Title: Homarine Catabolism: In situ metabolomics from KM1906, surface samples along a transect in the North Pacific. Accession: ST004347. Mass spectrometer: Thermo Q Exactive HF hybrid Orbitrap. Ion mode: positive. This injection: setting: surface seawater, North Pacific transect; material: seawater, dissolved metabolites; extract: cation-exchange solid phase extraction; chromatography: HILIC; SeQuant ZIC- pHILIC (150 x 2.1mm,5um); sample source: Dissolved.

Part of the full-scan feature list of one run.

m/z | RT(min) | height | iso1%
539.843 | 17.85 | 1.8e4 | -
125.082 | 17.85 | 1.6e4 | -
249.185 | 17.85 | 1.5e4 | -
341.862 | 17.86 | 5.8e4 | -
322.826 | 17.86 | 3.8e4 | -
404.871 | 17.86 | 2.4e4 | -
84.058 | 17.86 | 1.8e4 | -
422.881 | 17.86 | 1.7e4 | -
113.060 | 17.86 | 1.7e4 | -
195.122 | 17.86 | 1.7e4 | -
495.849 | 17.88 | 4.1e4 | -
363.844 | 17.88 | 3.9e4 | -
400.900 | 17.88 | 2.6e4 | -
286.875 | 17.88 | 2.4e4 | -
174.113 | 17.88 | 2.0e4 | -
99.075 | 17.88 | 1.9e4 | -
265.177 | 17.88 | 1.5e4 | -
278.862 | 17.89 | 7.1e4 | -
366.911 | 17.89 | 5.0e4 | -
602.747 | 17.89 | 4.0e4 | -
624.729 | 17.89 | 3.7e4 | 44
423.915 | 17.89 | 3.6e4 | -
357.892 | 17.89 | 3.4e4 | -
584.792 | 17.89 | 2.3e4 | -
155.107 | 17.89 | 2.2e4 | -
276.964 | 17.89 | 1.9e4 | -
108.081 | 17.89 | 1.9e4 | -
72.045 | 17.89 | 1.8e4 | -
365.952 | 17.89 | 1.6e4 | -
568.734 | 17.91 | 7.3e4 | -
542.890 | 17.91 | 5.3e4 | -
264.893 | 17.91 | 5.0e4 | -
788.811 | 17.91 | 4.2e4 | -
603.743 | 17.91 | 3.4e4 | -
303.903 | 17.91 | 3.3e4 | -
759.714 | 17.91 | 3.3e4 | -
77.039 | 17.91 | 3.3e4 | -
581.761 | 17.91 | 3.0e4 | -
574.826 | 17.91 | 2.0e4 | -
153.077 | 17.91 | 1.8e4 | -
394.906 | 17.91 | 1.8e4 | -
232.114 | 17.91 | 1.7e4 | -
830.614 | 17.91 | 1.7e4 | -
793.767 | 17.92 | 6.4e4 | -
771.784 | 17.92 | 6.2e4 | -
547.846 | 17.92 | 5.8e4 | -
803.678 | 17.92 | 4.7e4 | -
592.836 | 17.92 | 4.0e4 | -
516.864 | 17.92 | 4.0e4 | -
535.781 | 17.92 | 3.7e4 | -
562.719 | 17.92 | 3.4e4 | -
576.806 | 17.92 | 3.2e4 | -
352.937 | 17.92 | 3.1e4 | 29
531.886 | 17.92 | 2.7e4 | -
808.633 | 17.92 | 2.7e4 | -
320.929 | 17.92 | 2.4e4 | -
591.810 | 17.92 | 2.3e4 | -
187.126 | 17.92 | 1.8e4 | -
109.077 | 17.92 | 1.7e4 | -
764.671 | 17.92 | 1.6e4 | -
587.766 | 17.92 | 1.6e4 | -
298.960 | 17.94 | 6.0e4 | -
490.894 | 17.94 | 2.9e4 | -
579.782 | 17.94 | 2.3e4 | -
212.165 | 17.94 | 2.0e4 | -
100.040 | 17.94 | 1.7e4 | -
228.105 | 17.94 | 1.5e4 | -
258.930 | 17.95 | 2.9e4 | -
521.819 | 17.95 | 2.7e4 | -
115.076 | 17.95 | 2.0e4 | -
127.087 | 17.95 | 1.7e4 | -
88.022 | 17.95 | 1.5e4 | -
781.695 | 17.97 | 6.3e4 | -
754.758 | 17.97 | 5.5e4 | -
569.828 | 17.97 | 5.2e4 | -
167.107 | 17.97 | 2.5e4 | -
302.991 | 17.97 | 2.2e4 | -
540.740 | 17.97 | 2.2e4 | -
359.873 | 17.97 | 2.0e4 | -
289.249 | 17.97 | 1.5e4 | -
255.116 | 17.97 | 1.5e4 | -
344.929 | 17.99 | 5.5e4 | -
319.880 | 17.99 | 5.4e4 | -
590.716 | 17.99 | 2.8e4 | -
786.651 | 17.99 | 2.5e4 | -
128.082 | 17.99 | 1.9e4 | -
517.862 | 17.99 | 1.6e4 | -
125.108 | 17.99 | 1.6e4 | -
597.792 | 18.00 | 4.5e4 | 30
557.762 | 18.00 | 1.7e4 | -
347.867 | 18.02 | 1.9e4 | -
381.855 | 18.03 | 2.6e4 | -
500.805 | 18.03 | 2.4e4 | -
337.890 | 18.03 | 2.4e4 | -
75.094 | 18.03 | 2.1e4 | -
340.268 | 18.03 | 2.0e4 | -
93.041 | 18.03 | 1.9e4 | -
403.874 | 18.03 | 1.9e4 | -
522.818 | 18.03 | 1.7e4 | -
388.893 | 18.03 | 1.6e4 | -
